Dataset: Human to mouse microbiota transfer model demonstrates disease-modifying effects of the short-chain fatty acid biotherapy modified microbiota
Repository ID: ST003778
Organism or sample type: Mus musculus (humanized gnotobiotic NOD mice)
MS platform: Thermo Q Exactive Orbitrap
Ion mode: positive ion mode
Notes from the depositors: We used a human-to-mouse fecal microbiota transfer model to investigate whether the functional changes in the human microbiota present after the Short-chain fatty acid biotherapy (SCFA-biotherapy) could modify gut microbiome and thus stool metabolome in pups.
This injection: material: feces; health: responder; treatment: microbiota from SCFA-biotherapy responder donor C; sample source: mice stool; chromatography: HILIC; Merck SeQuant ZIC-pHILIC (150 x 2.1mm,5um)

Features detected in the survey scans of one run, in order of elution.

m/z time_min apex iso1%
473.3629 4.89 3.8e6 -
360.1471 4.89 3.6e6 -
459.3824 4.89 2.7e6 37
411.3628 4.89 1.0e6 -
487.3428 4.89 1.0e6 -
342.1738 4.89 9.6e5 -
491.3733 4.91 2.6e6 43
508.4019 4.91 1.3e6 -
299.1035 4.91 1.0e6 -
338.1600 4.91 9.4e5 -
424.3066 4.92 4.1e6 35
455.3522 4.92 3.9e6 42
624.4475 4.92 2.0e6 -
413.1740 4.92 1.6e6 -
538.2825 4.92 1.6e6 -
443.3805 4.92 1.6e6 -
180.1024 4.92 1.4e6 -
305.1872 4.92 1.3e6 -
325.1554 4.92 1.2e6 -
489.3578 4.92 1.1e6 -
439.3019 4.92 1.1e6 -
477.2724 4.92 1.1e6 -
265.2534 4.92 9.4e5 -
397.3135 4.92 9.3e5 -
241.1439 4.94 1.2e6 -
279.1715 4.95 3.3e6 18
474.3654 4.95 1.2e6 -
472.3506 4.97 1.7e6 -
310.2742 4.97 1.7e6 -
395.2433 4.97 1.2e6 -
549.3251 4.97 9.6e5 -
341.1708 4.99 3.9e6 -
388.1874 4.99 1.8e6 -
381.1817 4.99 1.3e6 -
379.3062 4.99 9.5e5 -
484.3643 4.99 9.1e5 -
316.2242 5.00 1.6e6 -
300.1807 5.00 1.4e6 -
504.2923 5.00 1.3e6 -
380.2181 5.00 1.1e6 -
